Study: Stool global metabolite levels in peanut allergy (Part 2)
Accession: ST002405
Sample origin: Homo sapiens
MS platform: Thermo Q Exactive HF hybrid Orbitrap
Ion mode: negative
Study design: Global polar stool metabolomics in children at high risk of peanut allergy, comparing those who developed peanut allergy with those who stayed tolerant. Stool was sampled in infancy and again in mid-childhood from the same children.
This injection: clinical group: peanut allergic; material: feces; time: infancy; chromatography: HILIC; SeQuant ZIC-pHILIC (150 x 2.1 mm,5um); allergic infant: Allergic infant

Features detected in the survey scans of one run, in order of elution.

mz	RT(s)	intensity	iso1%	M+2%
89.0088	585	2.7e5	-	-
245.1141	585	2.0e5	-	-
375.0799	585	1.4e5	-	-
182.0313	585	1.1e5	-	-
335.1614	585	9.9e4	-	-
503.0786	585	8.0e4	-	-
171.0768	585	6.5e4	-	-
74.9897	585	6.0e4	-	-
251.0033	587	3.6e5	-	-
292.1039	587	2.6e5	-	-
267.0721	587	2.1e5	-	-
336.0464	587	1.8e5	-	-
278.0702	587	1.6e5	-	-
121.0287	587	1.2e5	-	-
250.0754	587	1.1e5	-	-
167.5340	587	1.0e5	-	-
158.0815	587	9.4e4	-	-
710.3096	587	8.5e4	-	-
207.0003	587	7.7e4	-	-
208.0538	587	6.2e4	-	-
92.0207	587	5.9e4	-	-
131.0707	588	2.1e5	-	-
124.0145	588	1.2e5	-	-
166.5092	588	1.1e5	-	-
361.1253	588	7.1e4	-	-
150.0413	588	5.5e4	-	-
334.0651	590	2.1e5	-	-
258.9951	590	1.9e5	-	-
152.9952	590	1.5e5	-	-
124.0138	590	1.3e5	-	-
193.0717	590	8.3e4	-	-
171.0293	590	7.9e4	-	-
252.0183	590	6.2e4	-	-
349.1253	590	5.8e4	-	-
189.0403	591	1.8e5	-	-
243.0987	591	1.6e5	-	-
495.1166	591	1.5e5	-	-
299.1248	591	1.2e5	-	-
482.1514	591	1.0e5	-	-
443.1405	591	8.9e4	-	-
117.0548	591	8.8e4	-	-
77.9418	591	7.7e4	-	-
184.4803	591	7.6e4	-	-
96.2251	591	7.2e4	-	-
85.0281	591	5.4e4	-	-
399.1145	593	2.9e5	-	-
91.0389	593	1.4e5	-	-
349.0949	593	1.4e5	-	-
127.0391	593	9.2e4	-	-
333.0683	593	8.9e4	-	-
383.2554	594	3.0e5	-	-
412.1455	594	1.9e5	-	-
365.0897	594	1.9e5	-	-
220.1787	594	1.7e5	-	-
166.0434	594	1.7e5	-	-
381.0671	594	1.7e5	-	-
192.0100	594	1.6e5	-	-
258.1821	594	1.2e5	-	-
144.0659	594	5.4e4	-	-
107.8750	594	5.2e4	-	-
77.8438	594	4.8e4	-	-
107.8772	594	4.8e4	-	-
77.8326	594	4.7e4	-	-
96.2223	594	4.7e4	-	-
425.0758	596	3.3e5	-	-
190.9598	596	3.0e5	-	-
487.1303	596	2.0e5	-	-
191.0826	596	2.0e5	-	-
193.0706	596	1.7e5	-	-
190.4794	596	1.2e5	-	-
381.1034	596	1.2e5	-	-
191.0971	596	1.2e5	-	-
190.9531	596	5.5e4	-	-
358.1005	596	5.4e4	-	-
281.0879	597	3.7e5	-	-
93.0335	597	3.0e5	-	-
335.0790	597	2.7e5	10	-
157.1228	597	2.2e5	-	-
369.1039	597	1.8e5	-	-
213.0376	597	1.7e5	-	-
115.0756	597	1.7e5	-	-
352.1611	597	1.5e5	-	-
574.1992	597	1.4e5	-	-
85.0284	597	1.4e5	-	-
121.0287	597	1.3e5	-	-
334.0832	597	1.3e5	-	-
191.6349	597	1.3e5	-	-
413.0707	597	1.2e5	-	-
379.1053	597	1.1e5	-	-
199.1695	597	1.0e5	-	-
107.8811	597	5.0e4	-	-
77.9433	597	4.7e4	-	-
132.0658	599	2.1e5	-	-
192.1079	599	1.7e5	-	-
405.1015	599	1.7e5	-	-
331.1777	599	1.5e5	-	-
113.0235	599	1.4e5	-	-
361.0899	599	9.1e4	-	-
173.0449	599	8.4e4	-	-
191.6842	600	3.6e5	-	-
188.0564	600	2.4e5	-	-
142.0502	600	2.2e5	-	-
166.0539	600	1.9e5	-	-
131.0343	600	1.7e5	-	-
382.1354	600	1.7e5	-	-
91.0278	600	1.3e5	-	-
107.8834	600	7.3e4	-	-
172.0610	602	3.0e5	-	-
164.0381	602	2.2e5	-	-
131.0706	602	2.2e5	-	-
171.1386	602	1.0e5	-	-
305.1231	602	1.0e5	-	-
188.0925	602	8.5e4	-	-
175.0243	603	2.0e5	-	-
90.9704	603	2.0e5	-	-
173.0927	603	1.7e5	-	-
144.1025	603	1.5e5	-	-
103.0391	603	1.2e5	-	-
473.1508	603	9.9e4	-	-
212.0672	603	8.9e4	-	-
367.0883	603	8.7e4	-	-
119.0341	603	8.3e4	-	-
143.0706	603	7.7e4	-	-
409.1155	603	5.9e4	-	-
233.0664	605	2.4e5	-	-
101.0598	605	9.2e4	-	-
129.0551	605	7.1e4	-	-
163.0242	605	6.7e4	-	-
123.9007	605	6.5e4	-	-
98.0237	605	5.5e4	-	-
123.0444	605	5.0e4	-	-
143.1071	606	2.1e5	-	-
272.1729	606	2.1e5	-	-
121.0287	606	1.3e5	-	-
341.1092	606	1.2e5	-	-
80.0107	606	6.3e4	-	-
337.1252	606	5.2e4	-	-
371.1194	608	3.0e5	20	-
401.1302	608	1.9e5	-	-
232.0936	608	1.0e5	-	-
545.1726	608	9.3e4	-	-
171.0656	608	8.9e4	-	-
391.1358	608	7.7e4	-	-
169.9855	608	7.6e4	-	-
190.0715	608	7.5e4	-	-
95.9793	608	6.6e4	-	-
273.1094	608	6.0e4	-	-
204.0872	608	5.9e4	-	-
133.0135	608	5.4e4	-	-
127.0395	608	4.8e4	-	-
270.9822	608	4.7e4	-	-
90.9702	610	2.0e5	-	-
181.0711	610	7.5e4	-	-
307.0967	610	6.3e4	-	-
272.9803	610	5.6e4	-	-
383.0835	611	3.1e5	-	-
163.0244	611	9.7e4	-	-
227.0327	611	9.0e4	-	-
87.0442	611	8.9e4	-	-
139.0223	611	6.6e4	-	-
161.0562	611	6.1e4	-	-
135.0444	611	6.0e4	-	-
132.8668	611	5.5e4	-	-
131.0228	611	4.8e4	-	-
290.1799	613	3.1e5	-	-
146.0817	613	2.8e5	-	-
130.0865	613	2.3e5	-	-
586.1629	613	1.5e5	-	-
370.0144	613	1.2e5	-	-
372.0121	613	1.1e5	-	-
458.1170	613	1.0e5	-	-
88.0393	613	9.9e4	-	-
300.3529	613	6.9e4	-	-
273.1208	613	6.8e4	-	-
359.0484	613	6.3e4	-	-
371.0831	613	5.4e4	-	-
456.1359	614	1.6e5	-	-
121.0287	614	1.4e5	-	-
71.0127	614	1.3e5	-	-
129.0445	614	1.1e5	-	-
202.0540	614	8.5e4	-	-
142.0504	614	7.2e4	-	-
168.0660	614	6.3e4	-	-
94.0289	614	5.8e4	-	-
488.1087	614	4.8e4	-	-
244.1665	616	2.2e5	-	-
91.0388	616	1.1e5	-	-
470.1514	616	1.1e5	-	-
96.9513	616	9.9e4	-	-
115.0756	616	8.6e4	-	-
487.0935	616	6.9e4	-	-
348.0467	616	6.6e4	-	-
132.8671	616	6.6e4	-	-
289.0701	616	6.1e4	-	-
203.0749	616	5.6e4	-	-
263.0884	618	2.0e5	-	-
588.1778	618	1.7e5	-	-
128.9918	618	1.2e5	-	-
171.0658	618	6.4e4	-	-
264.0547	618	6.1e4	-	-
